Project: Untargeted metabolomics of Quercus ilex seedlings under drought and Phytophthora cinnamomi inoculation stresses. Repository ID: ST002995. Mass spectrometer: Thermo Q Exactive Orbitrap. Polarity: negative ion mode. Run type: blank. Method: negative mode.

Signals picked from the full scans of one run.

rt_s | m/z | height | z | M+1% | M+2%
792 | 154.9735 | 3.4e6 | - | - | -
792 | 113.5558 | 2.8e6 | - | - | -
792 | 278.8986 | 2.8e6 | - | - | -
792 | 204.8883 | 1.9e6 | - | - | -
792 | 250.8938 | 1.2e6 | - | - | -
792 | 115.9961 | 1.1e6 | - | - | -
792 | 302.8652 | 8.3e5 | - | - | -
792 | 241.9135 | 6.7e5 | - | - | -
792 | 265.1477 | 5.6e5 | - | - | -
792 | 204.9705 | 5.4e5 | - | - | -
792 | 384.8327 | 5.3e5 | - | - | -
792 | 334.8463 | 5.0e5 | - | - | -
792 | 320.8780 | 4.4e5 | - | - | -
792 | 162.8956 | 3.4e5 | - | - | -
792 | 164.8943 | 3.0e5 | - | - | -
792 | 386.8182 | 2.6e5 | - | - | -
792 | 392.8346 | 2.5e5 | 3 | 81 | -
792 | 440.8375 | 2.5e5 | - | - | -
792 | 97.4232 | 2.5e5 | - | - | -
792 | 282.8924 | 2.4e5 | - | - | -
792 | 446.8030 | 2.1e5 | - | - | -
792 | 228.9314 | 2.1e5 | - | - | -
792 | 247.1105 | 2.0e5 | - | - | -
792 | 112.4199 | 2.1e6 | - | - | -
792 | 264.8825 | 4.5e5 | - | - | -
792 | 306.8606 | 3.2e5 | - | - | -
792 | 280.9257 | 2.9e5 | - | - | -
792 | 141.0191 | 2.0e5 | - | - | -
792 | 250.8309 | 2.0e5 | - | - | -
792 | 414.8735 | 2.0e5 | - | - | -
793 | 266.9187 | 1.7e6 | 1 | 10 | -
793 | 311.1684 | 1.6e6 | 1 | 25 | -
793 | 346.8860 | 1.3e6 | - | - | -
793 | 297.1526 | 9.5e5 | - | - | -
793 | 208.8841 | 7.4e5 | - | - | -
793 | 254.8896 | 5.3e5 | - | - | -
793 | 190.0144 | 2.7e5 | - | - | -
793 | 333.9377 | 2.6e5 | - | - | -
793 | 282.8700 | 2.6e5 | - | - | -
793 | 102.9376 | 2.0e5 | - | - | -
793 | 309.1740 | 1.9e5 | - | - | -
793 | 520.9095 | 1.1e6 | - | - | -
793 | 118.9260 | 4.2e5 | - | - | -
793 | 280.8980 | 3.7e5 | - | - | -
793 | 215.9214 | 3.2e5 | - | - | -
793 | 370.8523 | 2.5e5 | - | - | -
793 | 260.8880 | 8.6e5 | - | - | -
793 | 152.9781 | 5.1e5 | - | - | -
793 | 362.8509 | 4.7e5 | - | - | -
793 | 260.9016 | 4.4e5 | - | - | -
793 | 266.8821 | 4.1e5 | - | - | -
793 | 322.8864 | 3.3e5 | - | - | -
793 | 280.8471 | 3.0e5 | - | - | -
793 | 269.1215 | 2.7e5 | - | - | -
793 | 277.0325 | 1.6e5 | - | - | -
794 | 324.8682 | 1.4e6 | - | - | -
794 | 326.8650 | 1.2e6 | - | - | -
794 | 241.0719 | 8.5e5 | - | - | -
794 | 138.8707 | 4.5e5 | - | - | -
794 | 318.8520 | 3.6e5 | - | - | -
794 | 265.8994 | 3.0e5 | - | - | -
794 | 320.8483 | 2.9e5 | - | - | -
794 | 450.8286 | 2.7e5 | - | - | -
794 | 78.9575 | 2.7e5 | - | - | -
794 | 398.8858 | 2.6e5 | - | - | -
794 | 296.8712 | 2.3e5 | - | - | -
794 | 250.9023 | 2.0e5 | - | - | -
794 | 289.9342 | 1.9e5 | - | - | -
794 | 248.5813 | 8.5e5 | - | - | -
794 | 113.5702 | 7.7e5 | - | - | -
794 | 328.8633 | 7.4e5 | - | - | -
794 | 218.8954 | 5.9e5 | - | - | -
794 | 103.9765 | 5.4e5 | - | - | -
794 | 328.9679 | 3.8e5 | - | - | -
794 | 240.8649 | 3.6e5 | - | - | -
794 | 200.8902 | 3.3e5 | - | - | -
794 | 214.9093 | 3.2e5 | - | - | -
794 | 460.8434 | 3.0e5 | - | - | -
794 | 262.8469 | 2.8e5 | - | - | -
794 | 328.8525 | 2.5e5 | - | - | -
794 | 96.5190 | 2.4e5 | - | - | -
794 | 146.9658 | 1.8e6 | - | - | -
794 | 240.9334 | 1.6e6 | - | - | -
794 | 166.9241 | 1.4e6 | - | - | -
794 | 252.8449 | 1.1e6 | - | - | -
794 | 292.9053 | 8.8e5 | - | - | -
794 | 196.8564 | 7.9e5 | - | - | -
794 | 300.9018 | 5.5e5 | - | - | -
794 | 292.8365 | 5.2e5 | - | - | -
794 | 396.8905 | 5.1e5 | - | - | -
794 | 210.9162 | 4.9e5 | - | - | -
794 | 298.9216 | 4.7e5 | - | - | -
794 | 306.8680 | 4.7e5 | - | - | -
794 | 270.8671 | 3.9e5 | - | - | -
794 | 294.8848 | 3.8e5 | - | - | -
794 | 264.8437 | 3.6e5 | - | - | -
794 | 193.8392 | 2.4e5 | - | - | -
795 | 396.9550 | 1.9e6 | - | - | -
795 | 191.9461 | 1.8e6 | - | - | -
795 | 216.8985 | 1.7e6 | - | - | -
